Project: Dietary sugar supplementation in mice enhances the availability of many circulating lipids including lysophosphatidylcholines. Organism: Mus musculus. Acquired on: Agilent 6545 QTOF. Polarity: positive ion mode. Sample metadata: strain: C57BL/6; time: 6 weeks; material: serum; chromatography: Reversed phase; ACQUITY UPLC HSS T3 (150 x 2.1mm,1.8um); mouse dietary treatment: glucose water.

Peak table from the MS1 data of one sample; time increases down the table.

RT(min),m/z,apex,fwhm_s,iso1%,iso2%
9.98,1166.7,2.9e2,5,-,-
9.99,638.0,4.1e2,11,-,-
10.01,760.5,3.9e2,6,-,-
10.01,632.8,3.8e2,5,-,-
10.01,572.4,3.4e2,8,-,-
10.01,408.3,2.8e2,5,-,-
10.01,726.8,3.3e2,14,-,-
10.02,748.8,5.9e2,6,-,-
10.05,892.5,3.5e2,2,-,-
10.06,456.8,3.8e2,4,-,-
10.07,484.4,3.2e2,7,-,-
10.08,660.0,3.6e2,9,-,-
10.09,528.4,2.8e2,6,-,-
10.09,616.0,2.8e2,6,-,-
10.10,704.0,3.5e2,2,-,-
10.11,858.7,2.9e2,10,-,-
10.13,792.8,6.2e2,6,-,-
10.13,682.0,2.8e2,6,-,-
10.13,908.6,2.4e2,4,-,-
10.14,791.6,4.1e2,5,-,-
10.15,792.1,3.3e2,6,-,-
10.15,634.4,3.2e2,12,-,-
10.16,430.4,9.6e2,12,-,-
10.16,431.3,7.7e2,3,-,-
10.16,563.6,5.4e2,15,-,-
10.16,716.4,3.5e2,17,-,-
10.17,409.3,6.8e2,5,-,-
10.18,228.2,5.3e2,13,-,-
10.18,453.3,3.2e2,2,-,-
10.19,725.5,3.5e2,5,-,-
10.20,458.4,7.2e2,7,-,-
10.20,202.9,1.2e3,13,-,-
10.20,301.2,8.9e2,8,-,-
10.20,305.3,6.9e2,8,-,-
10.20,257.3,5.3e2,6,-,-
10.20,1166.7,3.7e2,9,-,-
10.21,770.8,1.0e3,3,-,-
10.21,792.8,8.6e2,2,-,-
10.21,748.8,7.2e2,2,-,-
10.21,814.8,6.3e2,18,-,-
10.21,770.0,5.2e2,7,-,-
10.21,990.7,5.2e2,66,-,-
10.21,924.8,3.9e2,12,-,-
10.22,594.8,1.6e3,14,-,-
10.22,968.8,6.7e2,17,-,-
10.22,769.5,5.9e2,6,-,-
10.22,302.2,5.8e2,8,-,-
10.22,263.2,4.1e2,7,-,-
10.22,472.4,3.0e2,4,-,-
10.23,280.3,1.5e3,12,-,-
10.23,434.8,5.8e2,12,-,-
10.23,326.3,5.1e2,6,-,-
10.23,1144.7,4.9e2,14,-,-
10.23,632.8,4.8e2,18,-,-
10.23,279.2,4.8e2,7,-,-
10.23,412.9,4.7e2,9,-,-
10.23,214.9,4.6e2,24,-,-
10.23,1012.7,4.4e2,23,-,-
10.23,1122.7,4.4e2,10,-,-
10.23,786.8,3.4e2,5,-,-
10.24,408.3,1.1e3,9,-,-
10.24,404.4,2.9e2,3,-,-
10.25,616.8,1.1e3,190,-,-
10.25,257.3,6.4e2,4,-,-
10.25,250.2,4.1e2,4,-,-
10.25,726.8,4.1e2,10,-,-
10.25,390.9,3.1e2,3,-,-
10.25,654.8,3.1e2,5,-,-
10.25,892.5,3.0e2,13,-,-
10.25,306.3,8.5e2,6,-,-
10.25,265.3,5.3e2,9,-,-
10.25,278.2,4.7e2,8,-,-
10.25,588.8,3.0e2,3,-,-
10.25,451.3,2.9e2,4,-,-
10.25,638.0,2.9e2,3,-,-
10.26,748.8,8.0e2,12,-,-
10.26,236.9,5.7e2,14,-,-
10.26,456.8,5.1e2,24,-,-
10.26,484.4,3.6e2,7,-,-
10.26,682.8,3.2e2,6,-,-
10.28,281.3,3.5e2,9,-,-
10.30,612.5,2.6e2,2,-,-
10.30,747.5,9.1e2,7,-,-
10.30,748.0,6.0e2,8,-,-
10.32,593.9,2.8e2,2,-,-
10.34,1034.7,2.3e2,2,-,-
10.35,726.0,9.4e2,6,-,-
10.35,473.4,4.2e2,15,-,-
10.35,682.0,2.8e2,5,-,-
10.36,725.5,1.1e3,8,-,-
10.39,726.5,5.3e2,8,-,-
10.40,616.0,4.0e2,7,-,-
10.40,792.8,5.3e2,2,-,-
10.40,484.4,2.9e2,6,-,-
10.41,528.4,4.0e2,12,-,-
10.43,703.5,1.3e3,8,-,-
10.43,458.4,1.0e3,7,-,-
10.46,704.0,1.1e3,9,-,-
10.46,704.5,8.1e2,7,-,-
10.46,792.8,6.0e2,4,-,-
10.50,654.8,2.4e2,3,-,-
10.50,527.4,3.5e2,10,-,-
10.51,748.8,4.7e2,8,-,-
10.52,682.0,1.5e3,7,-,-
10.52,864.5,2.9e2,4,-,-
10.54,616.0,4.0e2,6,-,-
10.54,528.4,3.6e2,4,-,-
10.56,792.8,6.4e2,8,-,-
10.59,619.6,6.0e2,5,-,-
10.59,682.8,2.8e2,4,-,-
10.61,660.0,1.5e3,6,-,-
10.62,591.6,8.0e2,5,-,-
10.62,332.3,6.6e2,4,-,-
10.62,236.9,3.7e2,5,-,-
10.62,1012.7,2.6e2,4,-,-
10.63,408.3,3.1e2,6,-,-
10.64,563.6,2.6e2,4,-,-
10.65,304.3,4.7e2,4,-,-
10.66,792.8,5.5e2,4,-,-
10.66,990.7,3.6e2,50,-,-
10.69,716.4,3.4e2,6,-,-
10.70,383.4,8.0e2,6,-,-
10.70,423.3,7.3e2,7,-,-
10.70,527.9,3.9e2,3,-,-
10.71,638.0,1.6e3,6,-,-
10.71,704.0,3.8e2,3,-,-
10.72,638.5,8.2e2,7,-,-
10.72,792.8,6.8e2,4,-,-
10.72,748.8,4.6e2,3,-,-
10.72,484.4,4.2e2,17,-,-
10.73,412.9,4.0e2,34,-,-
10.74,458.4,4.0e2,4,-,-
10.77,236.9,3.2e2,11,-,-
10.79,549.9,4.5e2,9,-,-
10.79,682.7,3.5e2,5,-,-
10.79,748.8,4.4e2,4,-,-
10.80,848.5,3.7e2,14,-,-
10.80,716.4,3.7e2,11,-,-
10.82,616.0,1.5e3,7,-,-
10.82,748.7,4.7e2,4,-,-
10.82,456.8,3.9e2,21,-,-
10.83,792.8,5.9e2,4,-,-
10.83,892.5,2.8e2,3,-,-
10.84,704.0,3.7e2,4,-,-
10.87,632.8,3.6e2,5,-,-
10.87,1012.7,3.3e2,15,-,-
10.88,1168.9,3.7e2,5,-,-
10.89,593.9,1.5e3,6,-,-
10.91,792.8,6.9e2,31,-,-
10.93,214.9,4.1e2,5,-,-
10.93,858.7,3.8e2,27,-,-
10.93,904.7,3.0e2,4,-,-
10.93,610.8,3.0e2,10,-,-
10.93,725.5,2.9e2,8,-,-
10.94,892.5,3.1e2,6,-,-
10.96,505.4,3.9e2,7,-,-
10.98,572.4,8.3e2,7,-,-
10.98,682.0,3.1e2,10,-,-
10.98,632.8,3.3e2,6,-,-
10.99,748.8,4.6e2,5,-,-
11.00,1124.8,4.5e2,6,62,-
11.01,470.4,8.7e2,8,-,-
11.01,1034.7,2.8e2,3,-,-
11.02,571.9,1.6e3,6,-,-
11.02,1012.7,3.5e2,25,-,-
11.02,716.4,3.2e2,4,-,-
11.03,638.8,8.0e2,171,-,-
11.04,760.5,4.4e2,59,-,-
11.06,527.9,3.7e2,8,-,-
11.07,456.8,3.5e2,12,-,-
11.08,473.4,3.4e2,4,-,-
11.08,848.5,3.2e2,6,-,-
11.08,748.8,4.3e2,9,-,-
11.09,549.9,1.1e3,8,-,-
11.09,336.3,9.7e2,6,-,-
11.09,412.9,3.9e2,17,-,-
11.11,1080.8,6.4e2,6,66,-
11.11,505.4,4.2e2,6,-,-
11.13,412.5,3.3e2,10,-,-
11.13,703.5,3.2e2,2,-,-
11.14,892.5,3.1e2,6,-,-
11.14,236.9,3.0e2,3,-,-
11.16,703.5,3.6e2,4,-,-
11.18,628.2,5.2e2,6,-,-
11.18,748.8,3.8e2,6,-,-
11.19,629.2,4.5e2,4,-,-
11.19,224.9,3.2e2,9,-,-
11.20,582.5,4.5e2,4,-,-
11.20,630.2,3.4e2,2,-,-
11.21,892.5,3.2e2,7,-,-
11.22,527.4,1.5e3,7,40,-
11.22,1036.8,7.1e2,7,64,-
11.22,434.8,3.5e2,2,-,-
11.22,748.8,3.9e2,3,-,-
11.23,362.3,4.5e2,4,-,-
11.23,456.8,3.2e2,13,-,-
11.24,527.9,1.0e3,6,-,-
11.24,723.6,6.8e2,5,49,-
11.24,860.7,3.1e2,4,-,-
11.25,904.7,3.0e2,5,-,-
